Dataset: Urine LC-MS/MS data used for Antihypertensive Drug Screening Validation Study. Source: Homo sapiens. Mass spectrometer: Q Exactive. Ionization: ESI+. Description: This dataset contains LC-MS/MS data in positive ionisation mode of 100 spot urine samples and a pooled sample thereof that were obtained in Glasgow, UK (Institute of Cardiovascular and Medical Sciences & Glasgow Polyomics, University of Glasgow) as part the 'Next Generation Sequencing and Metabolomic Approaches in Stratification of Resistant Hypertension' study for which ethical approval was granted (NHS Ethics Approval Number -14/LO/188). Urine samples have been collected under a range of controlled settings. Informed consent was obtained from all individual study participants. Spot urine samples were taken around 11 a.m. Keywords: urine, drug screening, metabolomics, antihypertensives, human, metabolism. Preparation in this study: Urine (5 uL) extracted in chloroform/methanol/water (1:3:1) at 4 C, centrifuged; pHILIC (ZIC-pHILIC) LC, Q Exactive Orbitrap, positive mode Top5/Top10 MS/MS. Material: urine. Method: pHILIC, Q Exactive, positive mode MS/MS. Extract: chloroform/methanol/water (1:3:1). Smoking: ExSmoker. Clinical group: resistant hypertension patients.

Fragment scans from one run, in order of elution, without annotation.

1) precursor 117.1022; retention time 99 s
mass,RelativeIntensity
58.0654,567
59.0493,718
70.0932,485
72.0446,7016
74.0965,9999
84.9363,500
90.0384,546
100.0754,6352
117.1025,3071

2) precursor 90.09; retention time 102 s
mass,RelativeIntensity
70.0648,1173
72.0810,9999
90.0912,5434

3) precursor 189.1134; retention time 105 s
mass,RelativeIntensity
62.9819,740
64.9273,1028
66.0342,4560
66.0370,580
107.0605,9999
123.9648,852
148.0868,3591
189.1128,7050

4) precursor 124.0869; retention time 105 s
mass,RelativeIntensity
65.0446,386
71.8944,390
83.0599,2040
90.9983,366
124.0866,9999

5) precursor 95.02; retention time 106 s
mass,RelativeIntensity
53.9979,9999
54.0341,7695

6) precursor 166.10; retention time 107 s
mass,RelativeIntensity
73.0649,475
83.0599,1632
124.0865,9999
166.0972,1722

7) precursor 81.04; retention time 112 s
mass,RelativeIntensity
53.9977,3901
54.0342,9999

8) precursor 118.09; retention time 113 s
mass,RelativeIntensity
54.0138,1545
58.0650,9999
59.0730,7434

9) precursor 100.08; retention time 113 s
mass,RelativeIntensity
55.0546,9964
58.0290,4407
82.0645,2004
83.0857,9999

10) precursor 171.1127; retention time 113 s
mass,RelativeIntensity
55.0546,513
57.0574,977
72.0445,2256
84.0809,1055
89.0708,915
108.0803,834
125.1076,9999
171.1133,7524

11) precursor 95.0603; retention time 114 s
mass,RelativeIntensity
53.9977,9999
54.0342,7480
68.0496,514
95.0599,4816

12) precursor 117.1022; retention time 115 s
mass,RelativeIntensity
59.0493,720
59.8892,411
72.0444,6410
74.0964,9999
100.0755,7651
104.0086,493
110.1473,556
117.1025,2519

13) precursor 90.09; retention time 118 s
mass,RelativeIntensity
70.0654,1412
72.0809,9999
90.0911,3916

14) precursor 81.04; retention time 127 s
mass,RelativeIntensity
53.9977,3574
54.0343,9999

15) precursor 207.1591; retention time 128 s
mass,RelativeIntensity
55.0546,1299
57.0702,3364
89.0595,9999
101.0963,1649
124.0864,2329
133.0857,1534
148.0867,552
151.0960,1830
165.1129,2080
166.0972,535

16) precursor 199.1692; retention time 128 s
mass,RelativeIntensity
53.0026,688
55.0547,1778
69.0700,9999
111.1163,6723
158.1548,831

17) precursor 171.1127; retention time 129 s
mass,RelativeIntensity
57.0574,883
72.0446,2348
84.0810,865
89.0710,1074
108.0804,599
125.1077,9999
171.1134,7729

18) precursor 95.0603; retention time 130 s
mass,RelativeIntensity
53.9977,9999
54.0343,8222
68.0496,730
95.0601,4045

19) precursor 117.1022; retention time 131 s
mass,RelativeIntensity
58.9788,418
72.0443,5556
74.0964,9999
100.0753,5971
105.9542,639
111.1163,2267
114.0667,947
117.1026,2154

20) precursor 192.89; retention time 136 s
mass,RelativeIntensity
59.0494,9999
111.1174,466
117.0917,761
121.9664,2986
123.9647,796
144.9828,1533
146.9803,687

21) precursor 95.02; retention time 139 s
mass,RelativeIntensity
53.9978,9999
54.0343,6747
68.0496,419

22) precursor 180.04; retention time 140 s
mass,RelativeIntensity
56.9652,9999
97.9910,546
105.0332,2130
116.0022,1265

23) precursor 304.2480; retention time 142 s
mass,RelativeIntensity
53.0024,716
55.0544,1054
69.0700,7685
111.1164,9999
199.1683,1532

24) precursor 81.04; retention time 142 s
mass,RelativeIntensity
53.9977,4184
54.0343,9999

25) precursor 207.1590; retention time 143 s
mass,RelativeIntensity
55.0546,1542
57.0701,4025
83.0606,1377
89.0595,9999
101.0964,1411
124.0866,2054
133.0858,1975
151.0958,1748
165.1123,2406
166.0973,674

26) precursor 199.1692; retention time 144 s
mass,RelativeIntensity
53.0023,635
55.0544,1662
69.0700,9999
111.1164,7572
158.1529,930

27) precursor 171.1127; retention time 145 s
mass,RelativeIntensity
55.0543,729
57.0574,1114
72.0446,1719
84.0810,976
89.0705,1166
108.0804,612
125.1076,9999
171.1134,7275

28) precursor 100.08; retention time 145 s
mass,RelativeIntensity
55.0543,9069
58.0290,3373
69.0334,2080
83.0851,9999

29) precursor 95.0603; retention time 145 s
mass,RelativeIntensity
53.9978,9999
54.0343,7782
95.0601,3823

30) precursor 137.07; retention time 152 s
mass,RelativeIntensity
55.9853,290
94.0649,2920
110.0607,1382
137.0712,9999

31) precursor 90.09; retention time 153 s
mass,RelativeIntensity
70.0648,1289
72.0811,9999
90.0911,5439

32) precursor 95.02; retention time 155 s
mass,RelativeIntensity
53.9978,9999
54.0343,8105

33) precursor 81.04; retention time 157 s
mass,RelativeIntensity
53.9977,2915
54.0342,9999

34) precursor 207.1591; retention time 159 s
mass,RelativeIntensity
55.0546,1592
57.0700,4206
83.0606,1659
89.0595,9999
101.0964,2228
124.0864,2976
133.0860,2314
148.0869,1251
151.0976,1609
165.1124,3169

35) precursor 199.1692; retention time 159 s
mass,RelativeIntensity
53.0026,1001
55.0543,1799
69.0700,9999
111.1164,7182
158.1548,1018

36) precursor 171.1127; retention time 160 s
mass,RelativeIntensity
55.0542,793
57.0573,802
72.0445,2075
84.0809,868
89.0706,922
108.0804,606
125.1076,9999
171.1133,8197

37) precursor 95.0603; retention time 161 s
mass,RelativeIntensity
53.9977,9999
54.0342,8544
68.0496,446
95.0599,3886

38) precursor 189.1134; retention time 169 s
mass,RelativeIntensity
60.9769,520
62.9819,2646
64.9273,1085
66.0339,3691
69.0356,514
80.0497,515
107.0603,9999
123.9648,728
148.0866,4333
189.1122,6362

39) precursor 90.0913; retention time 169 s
mass,RelativeIntensity
70.0654,1049
72.0810,9999
90.0912,3667

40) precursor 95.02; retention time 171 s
mass,RelativeIntensity
53.9978,9999
54.0343,8368
68.0496,432

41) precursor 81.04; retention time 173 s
mass,RelativeIntensity
53.9977,3369
54.0343,9999

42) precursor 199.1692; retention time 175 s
mass,RelativeIntensity
53.0026,980
55.0548,1144
69.0699,9999
111.1163,6225
158.1530,907

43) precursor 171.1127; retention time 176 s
mass,RelativeIntensity
55.0546,682
57.0573,980
72.0445,2356
84.0802,846
89.0708,1227
108.0804,712
125.1077,9999
171.1134,7607

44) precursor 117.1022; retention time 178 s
mass,RelativeIntensity
72.0445,9408
74.0965,9999
100.0752,7148
100.1124,839
117.1026,1241

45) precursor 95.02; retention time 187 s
mass,RelativeIntensity
53.9978,9999
54.0343,7050

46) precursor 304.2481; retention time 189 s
mass,RelativeIntensity
53.0027,664
55.0547,1054
69.0700,7436
111.1163,9999
199.1685,1285

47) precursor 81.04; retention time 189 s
mass,RelativeIntensity
53.9978,3767
54.0342,9999

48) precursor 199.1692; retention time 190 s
mass,RelativeIntensity
53.0022,908
55.0546,1597
69.0700,9999
111.1164,7758
158.1529,848

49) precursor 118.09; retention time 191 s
mass,RelativeIntensity
58.0650,3125
59.0730,3503
63.9423,406
90.0587,473
118.0860,9999

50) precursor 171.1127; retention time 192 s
mass,RelativeIntensity
55.0542,949
57.0573,868
72.0446,2196
84.0809,840
89.0708,1124
108.0804,828
125.1077,9999
171.1134,8066

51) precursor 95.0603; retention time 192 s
mass,RelativeIntensity
53.9977,9999
54.0342,7172
95.0600,3276

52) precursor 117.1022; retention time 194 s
mass,RelativeIntensity
59.0493,796
64.9233,440
72.0445,6435
74.0965,9999
100.0754,6010
117.1025,2289

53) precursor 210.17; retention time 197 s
mass,RelativeIntensity
59.0494,9999
117.0902,2895
139.1231,434
150.0670,1137
168.0761,1921
193.1450,1406

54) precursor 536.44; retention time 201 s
mass,RelativeIntensity
55.0184,9999
56.0217,2419
91.0016,3974
91.0576,5458
117.0173,1836
145.0110,7319
146.0145,3996
167.0557,2355
267.0013,1286
299.0602,4953

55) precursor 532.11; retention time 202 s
mass,RelativeIntensity
55.0182,6806
57.0704,469
73.0282,480
89.0053,4228
105.0006,536
115.0213,1905
143.0162,9999
161.0266,735
329.2133,503

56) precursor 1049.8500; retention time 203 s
mass,RelativeIntensity
89.0053,3159
91.0014,1199
115.0209,1182
143.0160,9999
144.0189,1794
145.0123,3342
161.0268,402
329.2129,1673
330.2166,1223
331.2166,897

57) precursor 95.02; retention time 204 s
mass,RelativeIntensity
53.9977,9999
54.0343,7157

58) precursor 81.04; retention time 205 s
mass,RelativeIntensity
53.9977,4111
54.0342,9999

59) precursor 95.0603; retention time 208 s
mass,RelativeIntensity
53.9977,9999
54.0342,7792
95.0600,1786

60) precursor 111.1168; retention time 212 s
mass,RelativeIntensity
53.0027,1543
55.0547,3200
69.0699,9999

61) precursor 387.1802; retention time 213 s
mass,RelativeIntensity
53.0390,752
65.0387,986
69.0335,734
79.0545,1121
91.0542,3344
93.0700,1042
103.0545,753
105.0701,9999
119.0495,7514
121.0646,1125

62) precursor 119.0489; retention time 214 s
mass,RelativeIntensity
65.0386,3225
82.4707,436
87.6200,443
90.3138,418
91.0542,9999
112.2481,442
119.0494,4372

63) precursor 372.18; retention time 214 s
mass,RelativeIntensity
55.0547,489
65.0387,781
83.0491,2076
91.0541,3935
105.0698,732
119.0495,9999
219.1022,2409

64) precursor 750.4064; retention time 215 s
mass,RelativeIntensity
57.0700,1644
147.1173,1853
175.1119,1162
204.0693,578
219.0936,2995
237.1058,588
271.0778,1268
299.0265,545
471.1496,615
709.3744,9999

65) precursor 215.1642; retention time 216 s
mass,RelativeIntensity
55.0546,490
67.0544,2910
69.0699,2197
71.0492,2593
72.0810,602
85.0649,4614
95.0494,640
109.1011,692
111.1163,847
113.0599,9999

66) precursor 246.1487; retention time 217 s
mass,RelativeIntensity
94.0649,3340
111.0442,9999
146.0598,1867
158.0963,746
186.0907,1673
204.1020,1330
246.1489,1670

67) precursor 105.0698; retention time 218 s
mass,RelativeIntensity
53.0389,2082
62.9293,361
65.0834,395
75.0875,393
79.0540,3684
103.0545,2065
105.0703,9999

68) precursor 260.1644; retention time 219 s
mass,RelativeIntensity
81.0702,437
94.0647,4423
111.0441,9999
113.0600,578
141.0543,498
146.0602,567
186.0908,1610
204.1024,1780
260.1669,1223

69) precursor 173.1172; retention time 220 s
mass,RelativeIntensity
53.0026,566
57.0700,532
67.0544,3960
71.0492,1492
85.0650,8705
95.0495,659
105.0691,611
113.0599,9999
130.1585,433
131.0860,1056

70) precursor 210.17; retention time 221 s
mass,RelativeIntensity
59.0494,9999
117.0901,1880
150.0670,451
168.0761,1115
193.1450,454

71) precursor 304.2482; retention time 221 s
mass,RelativeIntensity
53.0027,490
55.0547,983
69.0700,6703
111.1163,9999
199.1681,1318

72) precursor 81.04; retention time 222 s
mass,RelativeIntensity
53.9977,3979
54.0342,9999

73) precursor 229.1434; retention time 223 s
mass,RelativeIntensity
55.0546,1698
67.0543,522
83.0491,9999
85.0649,624
95.0853,696
103.0386,546
113.0236,458
113.0599,1173
141.0905,1280
151.0761,831

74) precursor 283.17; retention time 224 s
mass,RelativeIntensity
55.0547,1380
98.9838,9999
153.0306,2644
171.0412,1222
227.1201,768

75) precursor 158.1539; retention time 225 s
mass,RelativeIntensity
53.0022,475
57.0701,1927
102.0909,3535
158.1547,9999

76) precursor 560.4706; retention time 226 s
mass,RelativeIntensity
387.1782,4104
388.1846,919
404.2094,1011
432.2435,787
515.4122,9999
516.4129,3195
517.4164,956
532.4373,7826
533.4397,2571
560.4736,1391

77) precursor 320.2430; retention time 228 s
mass,RelativeIntensity
53.0023,623
55.0548,1485
59.0494,577
69.0701,8476
83.0851,452
111.1165,9999
129.1280,1571
199.1688,2054

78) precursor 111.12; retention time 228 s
mass,RelativeIntensity
53.0028,1766
55.0548,3095
69.0700,9999

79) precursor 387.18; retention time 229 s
mass,RelativeIntensity
53.0390,774
69.0335,537
79.0544,1125
91.0543,1201
93.0700,944
103.0545,759
105.0701,9999
119.0496,1736
121.0645,1059

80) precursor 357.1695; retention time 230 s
mass,RelativeIntensity
65.0387,1033
91.0543,3437
119.0496,9999

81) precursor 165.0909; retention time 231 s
mass,RelativeIntensity
67.0543,2052
91.0543,6684
105.0700,4257
107.0601,4087
119.0854,3742
123.0806,7182
124.0866,2593
147.0799,9999
148.0868,2086
165.0905,7724

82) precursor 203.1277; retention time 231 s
mass,RelativeIntensity
57.0704,483
59.0493,2214
87.0440,1416
101.0596,6635
111.0440,9999
161.0965,417
185.1170,1481

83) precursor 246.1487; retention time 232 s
mass,RelativeIntensity
94.0648,3142
111.0440,9999
146.0597,2075
158.0961,732
186.0904,1605
204.1022,1846
246.1481,1462

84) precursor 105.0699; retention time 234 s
mass,RelativeIntensity
53.0389,1638
77.0384,425
79.0545,2922
95.0495,323
103.0545,2820
105.0701,9999

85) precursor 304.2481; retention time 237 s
mass,RelativeIntensity
53.0027,602
55.0547,1213
69.0700,7948
111.1163,9999
199.1685,1393

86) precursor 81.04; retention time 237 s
mass,RelativeIntensity
53.9977,3496
54.0343,9999

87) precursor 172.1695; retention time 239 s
mass,RelativeIntensity
53.0023,133
57.0702,884
60.0445,1594
74.0964,345
116.1067,1753
130.1586,1366
172.1692,9999

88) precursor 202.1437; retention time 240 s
mass,RelativeIntensity
55.0546,805
102.0909,989
114.1281,9999
156.1388,1661
160.1332,2147

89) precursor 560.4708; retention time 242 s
mass,RelativeIntensity
387.1780,2398
388.1840,604
515.4120,9999
516.4128,3322
517.4161,939
532.4371,8886
533.4409,3288
534.4471,965
537.4000,785
560.4738,1864

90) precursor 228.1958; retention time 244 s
mass,RelativeIntensity
55.0548,5312
67.0545,8842
81.0696,7895
83.0850,3225
95.0855,9999
97.1011,2268
105.0334,4072
109.1011,5156
149.0591,3635
175.1494,4863

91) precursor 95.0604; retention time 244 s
mass,RelativeIntensity
53.9978,9999
54.0344,7035
67.0544,1055
95.0603,1955

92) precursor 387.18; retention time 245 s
mass,RelativeIntensity
53.0390,751
69.0335,557
79.0544,1112
91.0543,1278
93.0700,983
103.0545,692
105.0701,9999
119.0496,1965
121.0646,1031

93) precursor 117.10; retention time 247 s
mass,RelativeIntensity
59.0494,6039
72.0446,7904
74.0964,9999
100.0754,6010
117.1026,3086

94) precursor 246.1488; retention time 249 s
mass,RelativeIntensity
83.0492,414
94.0649,3086
111.0442,9999
146.0602,1794
158.0964,810
186.0915,1467
204.1017,1586
211.1323,475
246.1481,2206

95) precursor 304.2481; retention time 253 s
mass,RelativeIntensity
53.0024,524
55.0544,845
69.0700,7040
111.1164,9999
199.1681,1318

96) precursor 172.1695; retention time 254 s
mass,RelativeIntensity
53.0023,122
55.0182,151
57.0702,861
60.0449,2137
67.0544,165
97.0647,115
109.1011,155
116.1067,2080
130.1586,1406
172.1691,9999

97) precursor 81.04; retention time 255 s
mass,RelativeIntensity
53.9977,3427
54.0343,9999

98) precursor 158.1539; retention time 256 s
mass,RelativeIntensity
53.0026,202
57.0702,1698
59.0494,1092
102.0910,3574
158.1547,9999

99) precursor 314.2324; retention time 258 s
mass,RelativeIntensity
60.0809,538
85.0285,9999
153.1274,671
255.1574,1808
314.2320,3557

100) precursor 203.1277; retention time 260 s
mass,RelativeIntensity
55.0547,4353
67.0545,3332
79.0545,9096
81.0696,5825
97.1011,3257
107.0855,9999
121.1011,4782
125.0956,9267
167.1068,5117
185.1165,3344

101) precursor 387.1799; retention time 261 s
mass,RelativeIntensity
53.0390,722
69.0335,542
79.0545,1178
91.0543,1405
93.0700,961
103.0544,726
105.0701,9999
119.0496,2109
121.0647,1065

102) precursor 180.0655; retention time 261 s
mass,RelativeIntensity
53.0390,2120
56.9652,1120
95.0495,599
105.0334,9999

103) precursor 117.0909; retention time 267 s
mass,RelativeIntensity
59.0495,9555
72.0446,5937
74.0964,9999
100.0754,7016

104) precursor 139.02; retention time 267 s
mass,RelativeIntensity
56.9651,9999
111.0552,1418
121.0393,477

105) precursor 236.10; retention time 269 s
mass,RelativeIntensity
62.9294,2566
64.9275,2661
138.0662,412
171.8691,629
189.8821,9999
195.0870,817
212.8977,4968

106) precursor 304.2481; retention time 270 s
mass,RelativeIntensity
53.0025,548
55.0544,1372
69.0700,7182
85.0286,2479
111.1164,9999
199.1682,1257

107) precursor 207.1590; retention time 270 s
mass,RelativeIntensity
55.0547,2489
57.0701,3144
59.0493,1442
73.0649,3903
89.0596,9999
101.0964,1676
124.0867,1088
133.0858,1549
151.0959,1333
165.1130,1383

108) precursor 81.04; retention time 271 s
mass,RelativeIntensity
53.9977,3801
54.0343,9999

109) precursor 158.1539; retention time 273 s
mass,RelativeIntensity
53.0023,176
55.0543,970
57.0701,1578
59.0493,214
64.9994,143
83.0493,1413
102.0911,3474
140.1074,363
158.1530,9999

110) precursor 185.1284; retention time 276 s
mass,RelativeIntensity
69.0334,691
70.0654,1294
98.0599,5317
100.0755,507
125.1074,1932
126.0913,9999
143.1182,999
149.0435,500
185.1285,2387

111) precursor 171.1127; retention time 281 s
mass,RelativeIntensity
55.0544,604
57.0575,1149
72.0445,1181
84.0445,890
84.0810,958
89.0709,720
108.0806,1076
125.1077,9999
130.0863,662
171.1134,8656

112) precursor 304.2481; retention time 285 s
mass,RelativeIntensity
53.0027,619
55.0547,1374
69.0700,8100
85.0284,440
111.1163,9999
199.1682,1351

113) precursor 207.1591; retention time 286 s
mass,RelativeIntensity
55.0547,2392
57.0701,3913
73.0649,826
89.0595,9999
101.0963,864
124.0433,665
124.0866,809
133.0855,2749
151.0975,1603
165.1129,1589

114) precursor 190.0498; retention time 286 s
mass,RelativeIntensity
89.0388,1824
110.0594,544
116.0498,2386
162.0550,9999
172.0963,430
190.0510,4514

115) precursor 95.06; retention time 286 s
mass,RelativeIntensity
53.9978,9999
54.0343,6049
95.0601,3864

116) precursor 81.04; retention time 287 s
mass,RelativeIntensity
53.9977,3850
54.0342,9999

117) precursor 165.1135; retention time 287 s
mass,RelativeIntensity
66.0340,2920
83.0606,718
107.0604,9999
124.0866,5634
148.0867,6142
165.1129,3427

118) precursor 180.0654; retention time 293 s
mass,RelativeIntensity
53.0390,2272
56.9652,2324
95.0495,550
105.0334,9999
